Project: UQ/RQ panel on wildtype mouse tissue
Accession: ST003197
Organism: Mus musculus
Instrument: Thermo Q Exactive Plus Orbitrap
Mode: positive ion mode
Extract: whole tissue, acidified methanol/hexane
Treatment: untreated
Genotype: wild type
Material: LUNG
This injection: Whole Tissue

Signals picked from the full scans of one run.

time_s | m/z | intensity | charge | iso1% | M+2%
310 | 647.470 | 7.2e4 | - | - | -
311 | 665.462 | 9.5e4 | - | - | -
311 | 881.657 | 9.4e4 | - | - | -
311 | 621.442 | 8.9e4 | - | - | -
311 | 898.756 | 7.8e4 | - | - | -
311 | 865.692 | 7.7e4 | - | - | -
311 | 940.755 | 6.8e4 | - | - | -
314 | 636.633 | 1.1e5 | 1 | 49 | -
314 | 618.619 | 1.1e5 | 1 | 47 | 20
314 | 943.732 | 6.3e4 | - | - | -
314 | 709.504 | 7.8e4 | - | - | -
316 | 752.537 | 9.6e4 | - | - | -
317 | 631.553 | 1.5e5 | 1 | 34 | -
319 | 684.205 | 1.6e6 | 1 | 67 | 53
319 | 705.134 | 2.4e5 | 1 | 70 | 62
320 | 890.801 | 8.0e4 | - | - | -
321 | 615.576 | 5.3e5 | 1 | 46 | 9
321 | 638.658 | 1.1e5 | - | - | -
321 | 886.717 | 1.1e5 | - | - | -
322 | 891.691 | 1.7e5 | - | - | -
322 | 892.707 | 1.3e5 | - | - | -
322 | 628.379 | 1.1e5 | 1 | 43 | -
322 | 865.675 | 6.4e4 | - | - | -
323 | 914.760 | 7.2e4 | - | - | -
323 | 862.754 | 6.9e4 | 1 | 43 | -
324 | 650.646 | 7.1e5 | 1 | 47 | 13
324 | 631.537 | 8.0e4 | - | - | -
325 | 632.637 | 6.2e5 | 1 | 46 | 14
325 | 752.536 | 1.0e5 | - | - | -
325 | 888.782 | 8.8e4 | 1 | 45 | -
325 | 699.603 | 6.7e4 | - | - | -
325 | 721.594 | 6.6e4 | 1 | 35 | -
327 | 967.662 | 1.1e5 | - | - | -
327 | 944.771 | 1.0e5 | 1 | 73 | -
328 | 939.708 | 1.7e5 | 1 | 52 | -
328 | 965.698 | 1.6e5 | 1 | 75 | -
330 | 612.610 | 5.9e5 | 1 | 49 | -
330 | 774.438 | 1.5e5 | 1 | 42 | -
330 | 687.389 | 1.2e5 | 1 | 27 | -
330 | 886.701 | 1.1e5 | - | - | -
330 | 949.656 | 7.6e4 | - | - | -
330 | 647.463 | 6.9e4 | - | - | -
330 | 635.412 | 6.3e4 | 1 | 42 | -
331 | 631.640 | 1.1e5 | - | - | -
331 | 709.501 | 7.5e4 | - | - | -
332 | 892.676 | 7.6e4 | - | - | -
333 | 894.743 | 2.5e5 | - | - | -
333 | 915.684 | 2.2e5 | - | - | -
333 | 899.713 | 1.3e5 | 1 | 65 | -
333 | 871.739 | 1.1e5 | - | - | -
333 | 752.535 | 8.5e4 | - | - | -
333 | 842.718 | 7.5e4 | - | - | -
334 | 916.675 | 1.3e5 | - | - | -
334 | 863.620 | 1.1e5 | 1 | 51 | -
334 | 890.647 | 7.2e4 | - | - | -
335 | 865.677 | 7.5e4 | - | - | -
336 | 818.475 | 8.2e4 | - | - | -
336 | 652.661 | 7.9e4 | 1 | 42 | 9
336 | 940.751 | 6.9e4 | - | - | -
336 | 881.658 | 1.1e5 | - | - | -
336 | 887.711 | 9.6e4 | - | - | -
336 | 914.734 | 9.4e4 | - | - | -
336 | 888.764 | 6.9e4 | - | - | -
337 | 889.660 | 1.4e5 | - | - | -
337 | 898.763 | 1.2e5 | - | - | -
337 | 752.524 | 8.6e4 | - | - | -
338 | 872.750 | 6.7e4 | - | - | -
338 | 916.690 | 6.5e4 | - | - | -
341 | 890.784 | 7.0e4 | - | - | -
342 | 752.536 | 9.0e4 | - | - | -
342 | 665.454 | 8.8e4 | - | - | -
342 | 619.432 | 6.5e4 | - | - | -
344 | 752.526 | 9.2e4 | - | - | -
346 | 916.676 | 1.1e5 | - | - | -
346 | 947.809 | 7.1e4 | 1 | 46 | -
347 | 967.713 | 2.1e5 | 1 | 70 | 43
347 | 946.792 | 1.1e5 | - | - | -
347 | 951.736 | 1.0e5 | 1 | 70 | 57
348 | 941.701 | 4.0e5 | 1 | 68 | -
348 | 920.763 | 2.0e5 | - | - | -
348 | 925.727 | 1.8e5 | 1 | 72 | 52
348 | 774.448 | 1.3e5 | - | - | -
353 | 896.762 | 3.4e5 | 1 | 72 | -
353 | 951.675 | 9.7e4 | 1 | 49 | -
354 | 917.701 | 7.7e5 | 1 | 61 | -
354 | 614.624 | 3.7e5 | - | - | -
354 | 901.727 | 3.5e5 | 1 | 63 | -
354 | 865.673 | 3.1e5 | 1 | 58 | -
354 | 839.660 | 1.4e5 | - | - | -
354 | 849.706 | 1.1e5 | 1 | 69 | -
354 | 915.708 | 1.0e5 | - | - | -
354 | 840.675 | 9.3e4 | - | - | -
354 | 934.693 | 8.9e4 | - | - | -
354 | 844.748 | 8.7e4 | - | - | -
354 | 903.749 | 7.7e4 | - | - | -
354 | 814.653 | 7.3e4 | - | - | -
354 | 891.685 | 5.4e5 | 1 | 60 | -
354 | 774.441 | 1.5e5 | - | - | -
354 | 665.463 | 9.8e4 | - | - | -
354 | 813.638 | 9.6e4 | - | - | -
354 | 841.687 | 8.1e4 | - | - | -
354 | 649.430 | 6.9e4 | - | - | -
354 | 967.656 | 6.7e4 | - | - | -
354 | 647.462 | 6.4e4 | - | - | -
355 | 875.713 | 2.1e5 | 1 | 66 | -
355 | 752.512 | 8.7e4 | - | - | -
355 | 621.440 | 8.1e4 | - | - | -
356 | 758.224 | 8.7e5 | 1 | 74 | 61
356 | 870.751 | 2.1e5 | 1 | 62 | -
357 | 779.153 | 1.4e5 | 1 | 70 | 70
362 | 929.723 | 6.6e4 | - | - | -
362 | 924.769 | 6.5e4 | - | - | -
364 | 665.457 | 8.0e4 | - | - | -
364 | 639.354 | 6.4e4 | 1 | 33 | -
368 | 905.658 | 6.7e4 | - | - | -
369 | 640.588 | 1.5e5 | 1 | 47 | -
370 | 619.431 | 6.3e4 | - | - | -
370 | 941.727 | 6.3e4 | - | - | -
370 | 610.592 | 1.9e5 | 1 | 46 | -
371 | 969.734 | 1.3e5 | 1 | 75 | 45
372 | 943.717 | 3.4e5 | 1 | 63 | -
372 | 922.770 | 1.5e5 | - | - | -
372 | 927.738 | 1.7e5 | 1 | 66 | -
372 | 953.755 | 7.3e4 | 1 | 71 | 48
374 | 929.736 | 6.4e4 | 1 | 55 | -
376 | 919.718 | 9.2e5 | 1 | 61 | -
376 | 621.429 | 7.5e4 | - | - | -
376 | 925.692 | 7.1e4 | - | - | -
376 | 967.648 | 6.6e4 | - | - | -
377 | 903.747 | 3.8e5 | 1 | 66 | 18
377 | 615.623 | 1.2e5 | 1 | 34 | -
377 | 951.669 | 9.0e4 | - | - | -
377 | 601.526 | 9.0e4 | - | - | -
377 | 949.663 | 6.8e4 | - | - | -
378 | 898.791 | 3.2e5 | 1 | 61 | -
379 | 872.774 | 3.6e5 | 1 | 55 | 22
379 | 878.733 | 2.8e5 | - | - | -
379 | 851.720 | 1.7e5 | 1 | 64 | 20
379 | 846.759 | 1.2e5 | 1 | 61 | -
379 | 881.639 | 8.3e4 | - | - | -
381 | 877.730 | 4.3e5 | - | - | -
381 | 879.736 | 8.4e4 | - | - | -
381 | 893.703 | 1.1e6 | 1 | 62 | -
381 | 867.691 | 4.3e5 | 1 | 58 | -
381 | 841.676 | 2.3e5 | 1 | 57 | -
381 | 825.708 | 9.0e4 | 1 | 62 | 16
381 | 843.696 | 6.9e4 | - | - | -
382 | 879.578 | 8.2e4 | - | - | -
388 | 945.734 | 2.5e5 | 1 | 72 | -
388 | 881.655 | 1.2e5 | - | - | -
388 | 971.751 | 9.9e4 | 1 | 63 | -
388 | 905.643 | 8.1e4 | 1 | 59 | -
388 | 880.606 | 7.2e4 | - | - | -
388 | 941.734 | 6.5e4 | 1 | 72 | -
389 | 929.762 | 1.1e5 | 1 | 70 | -
389 | 924.811 | 9.6e4 | - | - | -
392 | 879.610 | 1.2e5 | 1 | 67 | -
394 | 865.719 | 6.7e4 | - | - | -
395 | 882.684 | 1.0e5 | - | - | -
395 | 949.664 | 6.7e4 | - | - | -
397 | 855.673 | 8.3e4 | 1 | 67 | -
397 | 923.752 | 7.2e4 | - | - | -
397 | 668.621 | 2.0e5 | 1 | 45 | -
397 | 638.610 | 1.5e5 | 1 | 47 | -
400 | 923.774 | 9.1e4 | - | - | -
400 | 696.652 | 1.9e5 | - | - | -
402 | 697.656 | 9.7e4 | 1 | 29 | -
404 | 665.453 | 7.2e4 | 1 | 32 | -
405 | 905.769 | 3.7e5 | 1 | 66 | -
405 | 923.757 | 2.2e5 | 1 | 42 | -
406 | 921.736 | 7.6e5 | 1 | 63 | -
406 | 900.810 | 2.5e5 | 1 | 63 | -
406 | 601.525 | 1.1e5 | - | - | -
408 | 895.719 | 1.1e6 | 1 | 61 | -
408 | 879.759 | 4.8e5 | 1 | 62 | 17
408 | 874.790 | 4.1e5 | 1 | 58 | 19
411 | 869.704 | 6.7e5 | 1 | 57 | 25
411 | 848.775 | 1.6e5 | 1 | 60 | 21
411 | 853.173 | 6.6e4 | - | - | -
412 | 666.642 | 9.0e4 | 1 | 48 | -
412 | 833.244 | 3.4e5 | 1 | 83 | 47
413 | 832.243 | 3.9e5 | - | - | -
413 | 853.733 | 3.1e5 | 1 | 56 | 16
413 | 843.700 | 1.2e5 | 1 | 60 | -
413 | 827.727 | 7.0e4 | 1 | 47 | -
419 | 927.706 | 7.0e4 | - | - | -
422 | 882.661 | 7.3e4 | - | - | -
423 | 621.440 | 6.7e4 | - | - | -
423 | 639.337 | 6.4e4 | - | - | -
424 | 947.759 | 1.0e5 | - | - | -
424 | 879.595 | 9.9e4 | - | - | -
425 | 881.659 | 9.7e4 | - | - | -
425 | 631.641 | 7.8e4 | - | - | -
425 | 951.680 | 7.3e4 | 1 | 55 | -
425 | 927.697 | 6.9e4 | - | - | -
426 | 907.668 | 1.6e5 | 1 | 59 | -
426 | 925.696 | 7.2e4 | - | - | -
431 | 631.624 | 7.0e4 | - | - | -
431 | 865.687 | 6.3e4 | - | - | -
434 | 881.646 | 8.9e4 | - | - | -
